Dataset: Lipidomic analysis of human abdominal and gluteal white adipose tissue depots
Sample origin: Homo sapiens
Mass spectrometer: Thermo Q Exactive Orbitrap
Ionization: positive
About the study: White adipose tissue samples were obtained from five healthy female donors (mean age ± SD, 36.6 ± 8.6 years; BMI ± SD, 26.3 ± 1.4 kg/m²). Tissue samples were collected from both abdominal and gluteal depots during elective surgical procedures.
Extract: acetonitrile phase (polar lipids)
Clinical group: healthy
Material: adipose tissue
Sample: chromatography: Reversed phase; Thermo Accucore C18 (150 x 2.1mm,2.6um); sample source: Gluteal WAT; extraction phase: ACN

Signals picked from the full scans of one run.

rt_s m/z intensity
249 298.348 3.6e5
249 385.275 1.3e5
249 711.507 1.2e5
249 494.363 7.1e4
251 734.498 3.5e5
251 428.375 3.1e5
251 391.343 2.9e5
251 322.273 2.1e5
251 689.494 2.1e5
251 440.315 1.7e5
251 313.366 1.2e5
251 427.266 4.3e4
254 667.481 2.8e5
254 581.401 2.2e5
254 582.406 2.1e5
254 518.370 1.5e5
254 546.401 8.9e4
254 334.876 6.0e4
257 645.468 3.4e5
257 270.316 1.2e5
257 560.873 7.6e4
257 379.857 4.6e4
259 376.319 3.8e5
259 326.306 3.8e5
259 371.102 3.2e5
259 354.337 3.2e5
259 399.395 2.2e5
259 336.327 1.9e5
259 374.364 1.5e5
259 342.301 6.1e4
259 393.299 5.7e4
262 623.454 3.5e5
262 385.379 7.6e4
262 374.064 5.2e4
262 384.348 5.0e4
265 537.273 5.3e5
265 601.442 4.0e5
265 427.390 1.5e5
267 579.428 4.6e5
267 256.264 2.8e5
267 659.289 8.0e4
267 453.220 5.7e4
270 557.415 5.1e5
270 498.278 5.4e4
270 362.291 5.1e4
273 431.395 2.1e5
273 385.211 1.8e5
273 314.306 1.2e5
273 299.222 4.5e4
275 734.497 4.0e5
275 535.402 3.9e5
275 546.354 3.1e5
275 434.321 1.7e5
275 385.236 8.4e4
275 372.348 7.4e4
275 390.323 5.6e4
275 545.462 5.4e4
275 393.269 5.2e4
275 521.850 4.4e4
278 400.380 4.4e5
278 513.389 3.9e5
278 445.270 3.6e5
278 270.280 3.1e5
278 287.149 6.1e4
278 507.139 5.6e4
278 749.039 5.2e4
281 468.346 3.3e5
281 364.343 3.3e5
281 491.376 3.1e5
281 458.422 2.4e5
281 347.316 2.0e5
281 384.312 1.5e5
281 393.291 1.4e5
281 398.327 7.9e4
281 554.463 7.1e4
281 549.064 6.3e4
281 277.217 6.3e4
281 443.833 5.0e4
281 498.843 4.4e4
283 259.170 2.0e5
283 368.221 8.1e4
283 307.857 7.2e4
283 964.716 6.6e4
286 363.293 3.2e5
286 469.363 2.1e5
286 282.280 1.3e5
286 920.690 7.9e4
286 582.405 6.8e4
286 353.269 5.9e4
286 300.218 5.9e4
286 470.853 5.5e4
289 303.290 2.6e5
289 876.664 1.1e5
289 320.317 1.0e5
289 325.272 8.8e4
289 577.746 7.9e4
289 592.756 6.4e4
289 374.840 4.9e4
291 658.489 4.4e5
291 648.365 3.0e5
291 499.485 2.2e5
291 447.349 1.6e5
291 412.416 8.2e4
294 409.312 2.6e5
294 428.329 2.4e5
294 832.637 1.4e5
294 548.395 1.4e5
294 265.180 7.3e4
297 518.435 1.5e5
297 813.575 1.1e5
297 510.438 7.5e4
297 257.137 5.5e4
297 308.280 5.3e4
299 788.611 1.7e5
299 563.070 1.3e5
299 363.253 1.1e5
299 356.280 9.2e4
299 558.401 6.8e4
299 304.155 6.2e4
299 406.330 6.0e4
299 337.217 5.7e4
302 519.044 1.7e5
302 792.063 1.4e5
302 727.027 8.1e4
302 399.359 7.3e4
302 372.067 6.7e4
302 312.253 6.3e4
305 340.394 4.4e5
305 769.549 2.7e5
305 408.310 1.9e5
305 744.585 1.8e5
305 533.719 1.6e5
305 814.076 1.1e5
305 466.412 9.4e4
305 482.856 6.5e4
305 425.367 5.5e4
307 504.369 2.7e5
307 700.558 1.9e5
307 431.385 1.6e5
307 447.223 1.1e5
307 784.583 6.1e4
310 747.535 4.8e5
310 379.236 2.3e5
310 504.703 1.1e5
310 770.552 1.1e5
310 446.889 5.8e4
313 444.442 3.2e5
313 656.532 2.0e5
313 515.211 6.6e4
315 386.400 5.3e5
315 466.330 4.7e5
315 317.306 1.3e5
315 395.389 7.6e4
315 274.275 6.2e4
318 448.322 4.8e5
318 612.505 1.8e5
318 322.186 7.2e4
318 306.243 5.8e4
318 354.895 5.7e4
318 490.376 5.4e4
318 420.297 5.3e4
318 427.600 5.2e4
321 515.336 4.1e5
321 564.397 3.5e5
321 759.571 9.8e4
321 546.401 9.4e4
321 339.289 9.1e4
326 568.479 2.0e5
326 336.129 6.2e4
329 584.453 2.9e5
329 587.387 2.9e5
329 481.874 1.6e5
329 492.885 1.1e5
329 342.374 7.0e4
329 374.064 6.2e4
329 277.217 6.0e4
331 503.888 2.5e5
331 441.337 2.4e5
331 1124.827 1.2e5
331 311.930 1.1e5
331 1168.853 6.4e4
334 950.637 3.5e5
334 524.453 1.9e5
334 798.596 9.3e4
334 261.112 5.9e4
336 454.294 4.9e5
336 450.359 3.1e5
336 1080.800 1.6e5
336 773.485 1.0e5
336 414.868 8.4e4
336 375.348 7.5e4
339 458.421 5.3e5
339 480.427 2.3e5
339 261.149 1.8e5
339 317.886 1.2e5
339 474.380 1.2e5
339 562.819 8.0e4
339 589.837 4.9e4
342 357.148 5.3e5
342 840.657 4.1e5
